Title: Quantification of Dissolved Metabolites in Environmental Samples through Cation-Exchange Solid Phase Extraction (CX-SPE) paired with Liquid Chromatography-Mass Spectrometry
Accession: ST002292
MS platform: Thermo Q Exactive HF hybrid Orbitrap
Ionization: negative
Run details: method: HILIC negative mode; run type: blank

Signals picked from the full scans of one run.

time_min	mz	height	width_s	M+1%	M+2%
2.24	237.124	5.1e5	46	-	-
2.25	101.060	1.8e7	4	6	-
2.25	138.019	1.3e7	4	6	-
2.25	94.029	6.2e6	4	5	-
2.25	145.086	4.1e6	4	8	-
2.25	159.102	1.5e6	6	9	-
2.25	172.040	1.3e6	4	-	-
2.25	143.071	8.1e5	6	7	-
2.25	153.981	6.7e5	8	-	-
2.25	128.083	6.2e5	4	-	-
2.25	189.019	5.2e5	4	-	-
2.25	256.029	4.7e5	5	14	-
2.25	127.039	4.7e5	4	-	-
2.25	257.176	4.2e5	3	-	-
2.25	226.108	3.6e5	5	-	-
2.25	131.070	3.3e5	4	-	-
2.25	187.097	3.2e5	6	-	-
2.27	121.029	7.9e6	4	8	-
2.27	129.055	6.0e5	4	-	-
2.27	243.160	5.0e5	5	-	-
2.27	96.976	4.5e5	6	-	-
2.27	168.030	3.5e5	13	-	-
2.28	117.055	2.4e6	5	5	4
2.35	206.047	5.5e5	298	-	-
2.35	96.976	5.0e5	5	-	-
2.35	169.098	5.0e5	37	10	-
2.35	85.028	3.5e5	297	-	-
2.36	170.996	3.6e5	39	-	-
2.46	96.976	5.3e5	6	-	-
2.49	145.051	4.8e5	8	13	-
2.49	121.051	4.8e5	9	-	-
2.49	107.043	4.4e5	5	-	-
2.49	130.040	3.8e5	5	-	-
2.49	133.051	3.8e5	5	-	-
2.49	163.062	3.3e5	5	-	-
2.49	148.051	3.2e5	5	-	-
2.50	136.051	3.6e5	9	-	-
2.52	167.997	1.1e6	19	3	4
2.54	61.987	2.2e6	12	-	-
2.54	96.976	5.1e5	5	-	-
2.58	96.976	5.2e5	5	-	-
2.61	61.987	2.2e6	16	-	-
2.66	172.957	6.5e5	33	-	-
2.68	87.044	6.5e5	72	6	-
2.68	114.935	3.3e5	6	-	-
2.71	131.070	1.2e6	22	7	-
2.79	96.976	6.0e5	10	-	-
2.86	114.935	1.2e6	11	-	-
2.86	116.933	5.3e5	12	-	-
2.86	337.906	4.3e5	9	-	-
2.88	79.956	2.5e6	11	-	-
2.88	338.993	5.8e5	7	-	-
2.88	302.921	4.7e5	7	-	-
2.90	139.965	8.0e7	10	1	5
2.90	93.972	1.5e6	9	-	-
2.90	121.954	1.3e6	10	-	-
2.90	95.951	1.3e6	11	-	-
2.90	140.964	5.9e5	9	-	-
2.90	61.996	3.9e5	16	-	-
2.93	104.993	8.2e5	7	-	-
2.94	153.981	9.0e5	19	-	-
2.94	131.035	3.9e5	6	-	-
2.96	130.040	3.5e5	6	-	-
3.05	114.935	4.9e5	14	-	-
3.08	79.956	5.3e5	7	-	-
3.10	119.975	8.4e6	8	2	4
3.13	129.060	7.2e6	14	5	-
3.16	164.986	6.6e5	13	-	-
3.22	114.935	3.7e5	4	-	-
3.22	128.009	3.3e5	8	-	-
3.22	110.035	3.2e5	9	-	-
3.24	106.040	1.1e7	17	6	-
3.24	107.035	1.6e6	20	-	-
3.24	91.029	1.2e6	22	-	-
3.24	132.056	1.1e6	6	7	-
3.24	145.051	7.6e5	5	-	-
3.24	120.056	7.2e5	7	-	-
3.24	121.051	6.8e5	5	-	-
3.24	92.024	6.7e5	9	-	-
3.24	96.976	6.5e5	28	-	-
3.24	133.991	6.2e5	12	-	-
3.24	105.045	5.4e5	16	-	-
3.24	130.040	5.4e5	16	-	-
3.24	133.051	4.5e5	20	-	-
3.24	171.067	4.4e5	20	-	-
3.24	163.062	4.3e5	17	-	-
3.24	147.067	4.2e5	5	-	-
3.24	131.035	4.2e5	6	-	-
3.24	136.051	4.1e5	9	-	-
3.24	148.051	3.8e5	16	-	-
3.24	134.035	3.7e5	13	-	-
3.24	159.067	3.5e5	6	-	-
3.24	157.051	3.5e5	8	-	-
3.24	150.067	3.3e5	17	-	-
3.24	122.035	3.2e5	9	-	-
3.29	114.935	4.0e5	10	-	-
3.30	138.019	1.1e6	14	8	-
3.30	94.029	5.7e5	15	-	-
3.35	228.034	2.3e6	17	10	6
3.38	65.013	1.1e6	7	-	-
3.38	66.009	3.2e5	7	-	-
3.39	122.024	9.0e5	25	4	-
3.46	200.002	6.6e5	14	9	7
3.49	136.991	3.7e6	11	3	4
3.50	118.040	6.4e5	21	-	-
3.50	122.035	3.4e5	7	-	-
3.57	114.935	3.4e5	4	-	-
3.58	145.040	4.4e5	18	-	-
3.58	169.069	3.8e5	18	-	-
3.67	242.013	4.1e5	11	10	-
3.72	122.024	9.9e5	20	-	-
3.74	173.986	4.4e6	5	5	4
3.75	201.022	6.3e5	8	9	-
3.75	66.009	3.3e5	15	-	-
3.78	227.997	5.2e6	5	8	4
3.80	169.976	2.3e7	10	2	4
3.80	139.965	4.1e6	10	2	3
3.80	109.040	1.3e6	7	-	-
3.80	120.056	5.5e5	8	-	-
3.80	79.956	5.3e5	13	-	-
3.80	107.043	4.8e5	7	-	-
3.80	147.067	3.5e5	7	-	-
3.96	114.935	3.2e5	5	-	-
4.07	114.019	2.4e6	14	-	-
4.08	115.026	4.2e6	14	3	1
4.14	170.996	3.4e5	65	-	-
4.18	65.013	1.1e6	14	-	-
4.21	242.013	5.6e5	14	9	-
4.22	114.935	3.9e5	16	-	-
4.25	136.051	3.4e5	6	-	-
4.27	120.056	5.5e5	27	-	-
4.32	155.942	4.0e5	10	-	-
4.33	96.959	5.2e5	13	-	-
4.35	73.028	3.5e5	43	-	-
4.40	114.935	3.6e5	11	-	-
4.54	114.935	3.7e5	10	-	-
4.57	61.001	3.4e5	24	-	-
4.68	172.957	9.0e5	112	-	-
4.69	154.947	3.7e5	110	-	-
4.73	159.067	3.7e5	19	-	-
4.73	114.935	3.5e5	5	-	-
4.76	227.997	1.6e6	33	-	-
4.94	145.051	6.4e5	23	-	-
4.94	130.040	4.4e5	8	-	-
4.94	131.035	3.8e5	9	-	-
4.97	92.024	7.3e5	19	-	-
4.99	65.013	1.1e6	10	-	-
5.04	185.953	7.9e5	20	-	-
5.04	114.935	3.6e5	50	-	-
5.05	94.029	4.9e6	14	6	-
5.05	96.959	1.0e6	21	-	-
5.14	61.978	8.3e5	9	-	-
5.16	62.984	1.5e6	13	-	-
5.16	284.268	3.2e5	451	-	-
5.18	146.965	3.1e6	22	-	-
5.18	124.983	6.9e5	16	-	-
5.18	248.894	5.5e5	13	-	-
5.19	61.987	3.4e8	14	0	1
5.19	273.077	1.4e6	15	8	-
5.22	65.013	1.0e6	9	-	-
5.22	215.997	4.4e5	23	-	-
5.22	108.019	3.2e5	7	-	-
5.24	61.001	3.6e5	11	-	-
5.25	179.087	6.7e6	10	6	2
5.25	180.094	9.4e5	11	12	-
5.25	178.081	4.1e5	12	-	-
5.27	235.954	3.7e5	10	-	-
5.29	135.097	3.6e5	11	-	-
5.30	190.001	3.3e5	40	-	-
5.40	106.040	1.2e7	10	5	1
5.40	107.035	2.0e6	10	4	-
5.40	109.040	1.3e6	10	5	-
5.40	91.029	1.3e6	10	6	-
5.40	132.056	1.2e6	10	6	6
5.40	145.051	8.4e5	6	-	-
5.40	120.056	8.1e5	10	5	-
5.40	92.024	8.0e5	10	-	-
5.40	105.045	7.0e5	6	-	-
5.40	130.040	6.7e5	7	-	-
5.40	121.051	6.3e5	10	-	-
5.40	131.035	5.4e5	6	-	-
5.40	133.051	5.3e5	10	9	25
5.40	171.067	4.8e5	10	11	-
5.40	118.040	4.8e5	10	-	-
5.40	157.051	4.5e5	10	-	-
5.40	136.051	4.4e5	10	-	-
5.40	147.067	3.7e5	10	12	-
5.40	150.067	3.7e5	7	-	-
5.40	159.067	3.7e5	10	-	-
5.40	134.035	3.6e5	10	-	-
5.43	82.040	1.1e6	10	3	-
5.43	163.062	5.0e5	10	9	-
5.43	110.035	4.4e5	10	-	-
5.46	89.023	4.4e5	6	-	-
5.49	68.013	4.1e5	21	-	-
5.49	148.051	3.6e5	10	-	-
5.49	124.051	3.3e5	10	-	-
5.65	61.996	3.5e5	7	-	-
5.68	61.987	2.6e6	6	-	-
5.70	106.040	9.6e6	9	5	-
